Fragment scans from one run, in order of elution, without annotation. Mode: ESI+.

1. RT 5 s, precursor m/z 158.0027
{55.935, 5}; {78.997, 10}; {84.960, 2}; {86.096, 1}; {88.968, 1}; {97.008, 40}; {106.992, 48}; {107.950, 1}; {111.968, 1}; {112.112, 2}; {125.002, 100}; {125.961, 1}; {128.951, 6}; {135.945, 3}; {146.961, 3}; {153.956, 1}; {158.003, 2}.

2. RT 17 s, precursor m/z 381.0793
{106.950, 7}; {108.949, 23}; {134.019, 14}; {135.003, 5}; {140.068, 6}; {160.035, 7}; {162.050, 48}; {165.013, 13}; {176.066, 41}; {176.936, 8}; {177.069, 6}; {177.990, 7}; {178.024, 100}; {186.943, 6}; {201.024, 9}; {244.079, 10}; {269.040, 9}; {381.078, 58}.

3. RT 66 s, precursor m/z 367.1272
{90.977, 4}; {114.037, 3}; {144.081, 3}; {156.080, 4}; {160.043, 9}; {163.027, 8}; {188.071, 4}; {189.043, 8}; {207.054, 14}; {229.097, 4}; {230.081, 6}; {233.070, 23}; {251.080, 11}; {258.112, 3}; {277.095, 29}; {321.122, 100}; {322.125, 6}; {339.220, 3}.

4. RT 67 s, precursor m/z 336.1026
{133.017, 16}; {163.028, 30}; {177.043, 33}; {189.043, 18}; {203.059, 9}; {207.055, 39}; {221.070, 22}; {233.070, 100}; {234.073, 17}; {247.085, 12}; {251.080, 51}; {252.083, 10}; {265.096, 10}; {277.093, 25}; {290.896, 19}; {294.918, 21}; {308.906, 15}; {336.106, 52}.

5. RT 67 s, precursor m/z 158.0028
{55.935, 4}; {56.965, 2}; {78.997, 7}; {84.960, 4}; {86.096, 2}; {88.968, 1}; {97.008, 41}; {106.992, 42}; {111.968, 1}; {112.076, 2}; {112.112, 3}; {125.002, 100}; {125.961, 1}; {128.951, 6}; {135.945, 3}; {146.961, 4}; {153.956, 2}; {158.003, 2}.

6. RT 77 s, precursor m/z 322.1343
{56.965, 3}; {84.960, 3}; {163.028, 7}; {164.070, 6}; {182.082, 3}; {189.044, 4}; {193.065, 7}; {207.055, 10}; {233.070, 12}; {251.080, 7}; {261.131, 8}; {262.135, 6}; {263.136, 30}; {264.139, 5}; {277.096, 16}; {299.092, 3}; {303.141, 100}; {304.144, 28}.

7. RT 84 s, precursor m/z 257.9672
{84.960, 3}; {216.950, 1}; {230.930, 3}; {234.952, 100}; {235.951, 6}; {248.940, 8}; {252.962, 6}; {257.967, 11}.

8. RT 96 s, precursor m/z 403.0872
{198.989, 4}; {225.005, 1}; {229.036, 2}; {232.928, 2}; {243.015, 5}; {255.051, 1}; {269.030, 11}; {313.057, 27}; {335.102, 2}; {357.083, 100}; {358.086, 7}; {362.873, 4}.

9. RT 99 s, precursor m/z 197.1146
{56.966, 3}; {72.082, 5}; {84.961, 9}; {86.097, 3}; {89.061, 3}; {90.063, 3}; {95.049, 3}; {98.061, 2}; {136.076, 5}; {139.073, 19}; {150.092, 4}; {156.974, 8}; {168.102, 4}; {170.117, 2}; {174.985, 100}; {175.026, 3}; {179.990, 3}; {197.114, 39}.

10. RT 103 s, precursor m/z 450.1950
{89.060, 7}; {99.898, 5}; {124.999, 7}; {305.156, 9}; {311.330, 5}; {363.162, 99}; {388.194, 23}; {450.191, 100}.

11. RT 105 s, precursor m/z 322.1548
{84.960, 2}; {171.137, 3}; {179.080, 2}; {221.015, 8}; {233.069, 3}; {239.026, 12}; {252.912, 5}; {270.922, 2}; {271.096, 7}; {277.095, 13}; {281.034, 2}; {281.081, 6}; {289.103, 2}; {299.091, 29}; {303.141, 100}; {304.144, 31}; {317.101, 10}; {322.157, 20}.

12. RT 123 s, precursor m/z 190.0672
{56.965, 5}; {84.960, 26}; {102.970, 5}; {117.038, 5}; {126.044, 19}; {129.091, 5}; {139.051, 48}; {146.041, 6}; {148.057, 4}; {152.059, 8}; {161.065, 100}; {161.958, 5}; {163.028, 6}; {166.950, 4}; {168.054, 11}; {175.955, 13}; {184.960, 6}; {190.067, 44}.

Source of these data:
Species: Homo sapiens
MS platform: Q Exactive
Study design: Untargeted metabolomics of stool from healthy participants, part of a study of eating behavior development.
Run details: extract: ethanol-water (9:1); method: C18 RP-UHPLC, Q Exactive, positive mode; material: stool; clinical group: healthy
Title: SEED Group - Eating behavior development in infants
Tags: Metabolomics
